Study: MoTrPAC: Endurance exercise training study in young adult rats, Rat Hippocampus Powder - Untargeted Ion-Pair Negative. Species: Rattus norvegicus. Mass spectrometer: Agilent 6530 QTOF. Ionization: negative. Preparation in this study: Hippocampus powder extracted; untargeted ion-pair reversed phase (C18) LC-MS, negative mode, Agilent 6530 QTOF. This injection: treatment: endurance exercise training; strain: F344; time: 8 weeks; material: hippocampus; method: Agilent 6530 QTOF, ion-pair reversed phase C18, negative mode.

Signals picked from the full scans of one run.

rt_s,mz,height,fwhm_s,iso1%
395,823.045,9.8e2,7,-
396,483.048,2.2e3,6,-
396,358.949,1.8e3,6,-
396,780.947,1.3e3,4,-
396,201.038,1.3e3,5,-
396,371.036,1.2e3,13,-
396,1033.992,1.1e3,13,-
396,490.992,9.7e2,6,-
396,601.054,9.0e2,9,-
397,511.026,1.0e3,9,-
397,191.019,1.0e3,4,-
398,89.025,3.9e3,13,-
398,135.031,1.2e3,10,-
398,229.013,1.1e3,10,-
398,1052.948,9.2e2,15,-
399,116.928,1.6e3,9,-
399,319.044,1.2e3,10,-
400,550.994,2.6e3,6,-
400,982.019,1.5e3,14,-
400,1037.935,1.5e3,14,-
400,735.028,1.2e3,6,-
400,766.975,1.2e3,5,-
400,842.965,9.3e2,6,-
401,713.047,2.3e3,7,-
401,938.981,2.2e3,9,-
401,744.989,1.8e3,9,-
401,491.056,1.7e3,5,-
401,461.047,1.6e3,8,-
401,455.083,1.1e3,7,-
401,960.962,1.0e3,9,-
402,1110.994,2.8e3,8,28
402,647.014,2.4e3,9,-
402,1079.055,2.2e3,4,-
402,841.008,1.7e3,8,-
402,907.042,1.6e3,5,-
402,640.998,1.4e3,6,-
402,595.021,1.3e3,7,-
402,885.060,1.3e3,9,-
402,1101.032,1.2e3,5,-
402,932.974,1.1e3,7,-
402,678.952,1.0e3,7,-
403,918.992,4.1e3,7,23
403,78.960,3.5e3,9,-
403,1185.035,3.3e3,5,37
403,1013.021,2.8e3,7,-
403,1179.019,2.5e3,5,35
403,1007.007,2.0e3,8,-
403,917.002,2.0e3,8,-
403,570.954,1.7e3,6,-
403,650.957,1.7e3,7,-
403,1051.945,1.7e3,13,-
403,401.026,1.7e3,9,-
403,834.993,1.7e3,7,-
403,985.023,1.5e3,6,-
403,994.985,1.5e3,7,-
403,1104.985,1.3e3,7,-
403,570.281,1.2e3,7,-
403,534.187,1.2e3,7,-
403,488.972,1.2e3,6,-
403,1130.956,1.1e3,7,-
403,742.968,1.1e3,5,-
403,910.987,1.0e3,6,-
403,1095.016,9.8e2,10,78
404,897.007,3.7e3,6,-
404,472.063,3.4e3,8,31
404,1022.983,3.3e3,8,-
404,1112.985,3.2e3,7,29
404,1016.966,3.0e3,8,49
404,1194.995,2.2e3,7,52
404,822.970,2.1e3,8,-
404,844.953,2.1e3,8,-
404,1075.035,1.9e3,6,-
404,574.962,1.7e3,7,-
404,1001.002,1.6e3,7,-
404,666.058,1.2e3,6,-
404,723.007,1.2e3,7,-
404,948.945,1.2e3,8,-
404,901.017,1.1e3,7,-
404,592.935,1.1e3,5,-
404,1188.983,1.0e3,6,-
404,1120.970,1.0e3,6,-
404,1126.967,1.0e3,7,-
404,830.984,9.9e2,7,-
404,860.054,9.5e2,5,-
404,464.928,9.2e2,6,-
405,634.992,4.1e3,7,-
405,746.978,3.1e3,7,25
405,752.994,2.6e3,9,-
405,850.969,2.5e3,9,34
405,1118.997,2.1e3,7,-
405,492.982,1.6e3,7,-
405,300.048,1.6e3,19,-
405,470.998,1.4e3,8,-
405,1069.014,1.4e3,7,-
405,1108.978,1.3e3,8,-
405,936.963,1.2e3,4,-
405,1142.942,1.1e3,8,-
405,1114.944,1.1e3,5,-
405,398.941,9.0e2,5,-
406,1038.947,2.8e3,9,39
